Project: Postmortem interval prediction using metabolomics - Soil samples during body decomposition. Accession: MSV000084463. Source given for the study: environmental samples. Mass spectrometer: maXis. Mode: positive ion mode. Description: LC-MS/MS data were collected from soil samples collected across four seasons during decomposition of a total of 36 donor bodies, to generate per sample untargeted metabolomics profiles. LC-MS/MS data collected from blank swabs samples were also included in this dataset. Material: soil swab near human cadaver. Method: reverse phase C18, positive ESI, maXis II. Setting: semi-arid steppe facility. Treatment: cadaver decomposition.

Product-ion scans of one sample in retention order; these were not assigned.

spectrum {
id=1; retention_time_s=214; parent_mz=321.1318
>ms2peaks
98.957;6
107.090;4
109.060;3
135.113;5
164.086;8
178.152;2
187.072;4
193.044;6
209.130;9
221.079;5
224.132;5
225.111;5
230.070;6
237.067;5
248.992;1
257.250;5
268.057;4
273.085;7
291.101;5
304.217;4
308.110;5
319.130;3
319.190;7
319.215;5
321.129;100
}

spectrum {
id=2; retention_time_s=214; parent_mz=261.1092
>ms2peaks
125.080;8
155.101;10
173.101;5
179.098;3
192.104;7
215.059;4
215.124;9
218.950;9
227.157;4
230.089;9
243.123;8
261.106;100
}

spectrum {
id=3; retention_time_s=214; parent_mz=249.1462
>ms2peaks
163.108;29
169.087;65
183.099;31
185.041;40
189.023;64
193.119;28
197.011;85
207.092;100
209.051;71
213.151;89
227.118;36
}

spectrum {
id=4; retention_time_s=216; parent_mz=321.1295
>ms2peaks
123.036;16
135.072;9
147.121;11
148.081;12
163.051;12
167.098;14
168.864;5
177.094;6
179.074;8
205.079;13
207.058;13
221.092;9
222.054;5
237.109;16
245.154;9
257.174;12
261.046;16
261.094;6
263.091;11
263.191;19
279.240;15
285.151;9
291.062;8
303.003;3
303.131;5
303.226;8
304.148;7
319.155;13
319.225;12
321.128;100
}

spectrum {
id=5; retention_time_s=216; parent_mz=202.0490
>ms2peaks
104.066;11
141.091;13
179.000;10
183.102;8
185.098;6
202.046;100
}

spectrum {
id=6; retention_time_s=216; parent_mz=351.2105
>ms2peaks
117.073;4
121.098;6
123.040;4
133.064;5
151.042;6
151.103;4
153.089;5
159.096;4
173.130;6
179.060;5
189.086;5
203.022;3
212.074;4
214.122;4
222.106;4
243.056;5
247.135;8
250.093;4
251.153;5
253.095;4
264.047;5
267.064;5
267.162;3
272.067;4
279.057;4
279.085;4
307.183;5
309.141;6
331.167;5
333.146;4
335.079;4
349.087;5
349.162;39
349.196;73
349.252;5
351.208;100
}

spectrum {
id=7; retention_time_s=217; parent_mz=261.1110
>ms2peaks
87.040;91
99.079;88
123.118;100
169.042;58
175.058;24
175.090;79
189.111;88
203.062;56
209.069;53
215.010;39
227.130;74
227.176;61
235.146;47
241.191;30
244.064;82
}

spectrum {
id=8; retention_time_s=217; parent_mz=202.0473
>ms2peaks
160.994;9
185.076;9
185.105;8
202.050;100
}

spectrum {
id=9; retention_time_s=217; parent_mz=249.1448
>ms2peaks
123.047;11
175.018;18
178.092;9
191.029;19
191.063;14
203.097;9
204.133;19
215.010;12
224.047;13
249.143;100
}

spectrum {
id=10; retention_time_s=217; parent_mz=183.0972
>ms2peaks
96.082;7
97.972;11
109.030;13
125.052;12
126.013;9
141.968;11
159.905;7
160.111;3
183.096;100
}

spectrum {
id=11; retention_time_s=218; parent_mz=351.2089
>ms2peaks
109.066;10
149.033;7
157.052;8
163.096;6
167.062;6
167.980;11
184.112;9
191.107;9
197.140;9
199.180;11
207.101;13
209.084;7
218.999;9
223.099;6
224.061;9
225.106;6
232.981;10
244.095;9
245.048;9
245.100;11
245.127;12
246.142;7
277.199;6
279.334;7
283.025;11
303.194;8
309.164;7
319.142;7
327.666;7
330.068;6
333.182;8
333.210;9
334.106;11
349.166;45
349.200;43
351.209;100
}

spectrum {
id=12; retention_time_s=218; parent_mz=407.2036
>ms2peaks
97.068;10
98.107;11
102.052;10
105.073;9
158.136;11
160.073;9
165.083;14
167.067;11
177.072;13
193.094;8
196.999;15
221.158;9
223.116;10
233.054;11
233.090;8
233.118;8
251.114;25
255.074;8
271.159;10
285.060;9
292.197;8
297.163;13
337.209;8
357.132;11
366.016;8
371.204;10
383.152;9
389.232;15
390.027;10
390.166;9
392.168;8
405.017;8
405.127;13
405.164;27
405.199;25
407.204;100
}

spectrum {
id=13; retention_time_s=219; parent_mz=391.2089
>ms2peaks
107.045;27
165.088;35
170.957;27
173.055;32
191.075;33
205.041;25
205.121;40
213.113;28
219.118;27
229.162;38
233.081;44
235.092;28
246.141;29
249.100;42
249.182;44
259.075;28
265.091;27
267.074;26
277.138;29
278.090;38
289.147;24
289.174;28
291.187;25
293.120;24
307.102;37
333.151;52
347.193;34
353.249;28
355.196;23
373.190;46
373.246;31
376.138;29
389.095;26
389.152;26
389.197;46
389.235;100
}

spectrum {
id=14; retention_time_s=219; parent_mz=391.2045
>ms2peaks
109.066;6
110.111;5
119.087;4
149.070;5
160.091;4
163.069;6
167.072;9
183.095;5
195.060;7
203.079;4
205.093;4
206.000;4
225.025;4
232.928;5
234.988;5
235.132;5
245.117;4
255.146;4
271.059;4
274.187;4
281.087;6
287.025;4
291.162;6
314.183;5
323.110;4
336.189;4
337.181;4
341.219;6
345.183;4
347.172;4
372.134;4
373.178;4
389.205;14
389.245;37
389.432;4
391.207;100
}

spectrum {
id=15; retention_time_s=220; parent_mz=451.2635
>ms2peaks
95.082;7
123.079;6
145.099;7
146.054;10
151.027;7
165.137;7
189.038;8
195.105;8
199.116;6
203.067;9
206.023;7
207.091;8
224.138;6
225.113;12
230.065;9
234.113;7
235.130;6
236.065;8
241.112;7
249.109;12
251.125;7
287.126;7
305.096;6
312.050;7
317.190;7
340.091;8
341.139;7
348.011;7
431.223;12
433.284;9
435.239;7
435.274;7
449.050;7
449.157;14
449.230;35
451.257;100
}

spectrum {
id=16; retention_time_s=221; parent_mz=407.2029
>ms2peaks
86.093;8
129.046;8
153.089;8
181.060;12
183.063;6
233.113;10
247.155;10
249.093;10
249.119;10
249.141;14
251.121;44
251.175;10
252.126;13
254.112;9
264.132;6
265.107;8
289.160;8
293.133;9
294.888;6
321.162;9
328.169;9
331.195;7
337.162;6
339.221;9
343.108;9
345.209;8
349.139;8
359.245;8
365.179;7
377.003;8
389.145;11
391.225;7
404.280;7
405.193;17
405.247;9
407.204;100
}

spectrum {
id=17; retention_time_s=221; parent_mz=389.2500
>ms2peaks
125.098;4
171.045;3
188.129;3
192.080;4
203.071;3
207.094;4
215.122;5
218.044;4
218.144;3
219.153;4
225.031;3
227.126;3
229.056;3
233.077;3
235.167;3
245.138;5
247.081;4
249.076;5
252.051;3
271.175;4
277.169;4
319.095;6
325.108;3
337.102;6
339.109;6
353.198;3
355.114;4
368.695;3
369.134;6
370.138;6
370.206;4
371.137;5
372.190;3
373.184;4
387.190;3
389.249;100
}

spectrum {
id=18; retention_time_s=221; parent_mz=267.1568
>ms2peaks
85.103;26
91.041;12
107.083;33
121.103;10
155.113;18
162.070;14
187.109;15
203.072;13
207.137;11
223.131;12
237.065;15
249.105;14
249.151;9
250.155;12
253.012;10
265.134;8
265.169;14
267.155;100
}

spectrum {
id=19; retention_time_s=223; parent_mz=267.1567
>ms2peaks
96.066;17
101.052;12
111.982;12
125.014;22
135.113;6
163.064;14
176.120;13
179.171;12
186.058;11
190.141;12
214.047;12
231.090;17
231.134;16
232.174;4
245.888;15
249.150;21
251.093;16
251.184;10
254.064;15
265.133;24
267.153;100
}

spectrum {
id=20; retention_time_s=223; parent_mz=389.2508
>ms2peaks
153.059;6
161.069;6
167.033;5
167.072;6
169.087;7
183.104;6
191.075;6
201.080;6
207.059;6
216.075;7
217.020;6
217.060;20
230.141;6
231.083;6
238.119;5
257.071;5
265.191;6
271.100;6
296.140;7
299.119;7
305.078;6
317.141;5
319.107;15
336.275;7
337.094;8
349.070;7
357.121;9
359.147;6
369.138;11
370.199;6
370.260;10
373.192;14
387.076;6
387.135;17
387.158;10
389.247;100
}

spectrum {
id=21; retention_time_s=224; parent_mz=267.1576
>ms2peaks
95.091;15
105.043;42
106.038;69
112.954;54
133.095;46
161.098;72
171.117;100
174.985;60
176.066;78
183.106;63
185.100;64
191.032;55
191.065;48
191.164;45
197.018;57
201.128;45
203.144;55
215.035;99
224.081;80
232.181;92
243.195;27
249.130;71
249.250;79
256.060;28
}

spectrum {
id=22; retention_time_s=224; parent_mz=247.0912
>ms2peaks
83.087;25
84.962;31
106.067;12
121.085;12
124.090;23
133.032;25
133.099;17
151.018;13
187.145;14
203.097;13
229.118;14
230.107;24
247.091;100
}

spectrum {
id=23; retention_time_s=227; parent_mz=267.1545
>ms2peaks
95.089;8
161.088;10
178.074;10
183.100;8
191.098;5
207.146;6
209.188;5
212.902;9
229.069;6
231.131;9
234.113;6
237.119;4
241.043;7
249.040;5
249.121;9
249.151;6
249.188;5
250.218;7
262.012;7
265.150;11
267.155;100
}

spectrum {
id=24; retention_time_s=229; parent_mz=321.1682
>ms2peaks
160.995;22
175.147;24
185.063;9
203.070;37
204.095;20
209.109;19
210.030;15
215.048;14
223.088;4
237.074;22
239.137;18
257.134;15
261.079;15
261.131;16
265.147;13
266.182;9
269.038;18
276.162;6
276.189;7
284.209;22
287.158;15
297.049;19
319.087;21
319.119;17
319.151;22
319.193;23
319.232;18
321.166;100
}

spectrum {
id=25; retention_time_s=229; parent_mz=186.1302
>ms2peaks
99.079;13
125.056;14
125.092;24
127.089;16
145.106;20
163.079;24
163.112;100
163.161;6
164.118;41
181.021;19
181.104;17
181.127;75
186.128;73
}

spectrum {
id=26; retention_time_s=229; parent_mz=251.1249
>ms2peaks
105.031;12
105.069;15
181.123;15
205.197;22
215.130;26
217.201;11
233.151;11
235.085;10
235.172;11
251.126;100
}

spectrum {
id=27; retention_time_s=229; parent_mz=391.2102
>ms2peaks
140.062;15
161.140;14
165.088;15
167.026;17
167.089;20
179.072;18
181.071;15
193.096;12
195.136;17
199.131;15
229.151;12
233.118;12
235.099;21
243.121;18
252.122;24
253.053;11
269.122;12
271.084;13
275.215;17
291.140;15
297.103;12
321.163;16
333.207;21
343.217;11
347.107;11
347.137;18
359.133;13
365.160;17
367.071;14
371.143;12
373.243;15
375.178;15
376.185;12
389.162;43
389.198;100
389.253;18
}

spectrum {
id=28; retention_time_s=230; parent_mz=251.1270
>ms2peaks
105.036;37
133.104;100
166.084;54
175.095;75
179.086;37
200.001;95
204.142;37
215.131;71
229.048;93
230.045;51
235.165;59
235.214;92
247.084;86
}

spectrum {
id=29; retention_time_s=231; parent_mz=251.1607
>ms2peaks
111.116;10
128.016;9
205.162;9
206.160;12
235.168;8
247.071;11
251.164;100
}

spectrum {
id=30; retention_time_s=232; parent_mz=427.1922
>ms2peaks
101.062;30
107.065;45
143.092;20
162.063;29
165.095;33
167.078;39
178.991;24
191.131;22
196.110;34
209.056;20
217.022;30
225.115;33
226.089;22
233.087;31
235.072;23
241.097;46
249.113;40
255.092;23
261.100;42
269.116;24
275.081;23
293.178;33
301.186;21
315.092;24
328.161;32
332.147;29
341.218;23
349.209;23
350.212;20
391.214;32
394.218;31
409.129;39
409.271;22
425.079;30
425.162;40
425.222;100
}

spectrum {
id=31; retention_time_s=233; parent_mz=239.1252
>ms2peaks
97.071;28
100.133;8
105.039;22
106.034;13
133.105;14
137.131;28
155.957;31
162.106;21
163.074;17
164.063;5
165.018;16
202.126;7
221.107;28
239.123;100
}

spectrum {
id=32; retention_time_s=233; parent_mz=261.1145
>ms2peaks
84.954;60
113.054;41
160.040;74
173.096;55
174.135;54
214.069;57
220.060;54
220.073;56
220.129;55
245.064;100
}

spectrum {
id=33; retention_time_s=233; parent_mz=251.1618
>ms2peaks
93.064;9
109.100;7
153.093;7
195.056;9
205.092;7
209.109;5
211.127;8
227.032;4
227.054;7
229.071;8
249.150;6
251.160;100
}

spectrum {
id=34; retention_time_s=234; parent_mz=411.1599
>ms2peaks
95.053;4
107.082;5
111.084;4
123.081;5
135.073;6
137.062;5
144.990;4
165.089;4
165.113;6
173.061;5
176.998;4
181.090;4
183.145;4
185.092;5
191.076;4
210.131;4
211.075;4
272.193;4
276.202;4
277.195;4
289.139;4
291.121;26
299.049;4
306.240;5
350.208;4
351.146;27
364.250;5
367.155;5
377.226;7
393.261;4
394.281;4
395.260;4
409.110;4
409.219;7
409.257;7
411.160;100
}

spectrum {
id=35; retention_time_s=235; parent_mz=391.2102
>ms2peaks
102.043;9
103.079;12
105.065;8
107.089;7
109.069;8
109.093;8
129.070;8
149.062;8
157.061;9
157.078;9
167.045;12
175.079;9
178.067;8
195.098;7
203.131;19
211.098;8
213.086;8
217.135;7
218.121;10
227.126;12
231.081;13
231.120;17
233.033;9
245.125;21
259.044;9
263.116;12
293.212;7
355.137;11
355.202;16
356.085;7
373.227;100
374.232;8
375.214;13
389.143;7
389.199;21
389.266;8
}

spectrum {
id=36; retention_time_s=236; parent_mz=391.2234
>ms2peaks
105.066;12
149.073;11
153.094;25
157.092;11
167.032;11
167.112;9
169.036;9
177.088;10
185.121;11
189.102;9
192.017;12
195.102;11
196.064;10
199.130;10
203.120;35
209.068;13
215.069;14
215.971;7
217.126;11
223.153;9
225.083;13
227.132;28
231.107;20
233.087;9
245.112;11
245.138;37
255.110;8
293.202;10
353.190;9
354.194;9
355.194;26
373.083;8
373.218;100
374.229;26
389.070;14
389.180;24
}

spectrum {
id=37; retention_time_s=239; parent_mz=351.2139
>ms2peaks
94.993;15
105.057;14
131.090;13
133.070;10
149.056;12
153.092;10
177.133;17
179.101;16
183.095;16
190.088;23
197.103;12
205.126;16
207.142;14
216.023;13
229.076;19
231.824;10
244.162;27
247.131;11
253.012;15
262.131;21
267.118;20
268.056;17
269.104;20
275.129;16
275.175;18
308.190;10
325.028;12
327.172;12
333.118;21
333.219;10
333.298;14
347.191;25
349.008;12
349.050;9
349.134;30
349.200;100
}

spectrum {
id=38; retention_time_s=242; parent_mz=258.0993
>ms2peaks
97.055;6
105.003;11
105.034;79
106.039;6
129.090;8
149.062;9
160.963;12
160.991;22
163.075;100
164.080;93
165.079;8
166.092;7
179.001;21
181.076;9
191.063;19
197.011;43
201.160;12
207.053;8
209.068;14
211.027;6
214.951;5
215.014;37
216.029;6
217.023;5
218.022;8
221.142;6
223.171;6
237.026;5
239.124;9
240.131;24
241.086;7
241.167;9
243.162;9
255.065;10
256.254;7
258.096;79
}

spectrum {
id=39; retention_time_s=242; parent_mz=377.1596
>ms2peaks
105.033;65
134.997;19
149.017;24
149.055;43
160.985;100
165.105;20
179.999;21
181.116;47
193.009;20
196.993;25
197.021;50
197.053;21
207.088;26
209.062;29
214.114;24
214.993;26
215.019;56
219.091;23
222.151;19
225.047;24
234.902;24
249.102;59
258.100;95
259.095;31
260.093;20
273.067;23
275.141;27
277.079;23
295.083;54
301.100;24
313.093;49
323.197;19
331.229;22
360.257;25
375.106;19
375.183;43
}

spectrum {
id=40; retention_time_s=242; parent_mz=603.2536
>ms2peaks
261.110;35
363.181;4
365.134;100
366.137;23
367.132;7
}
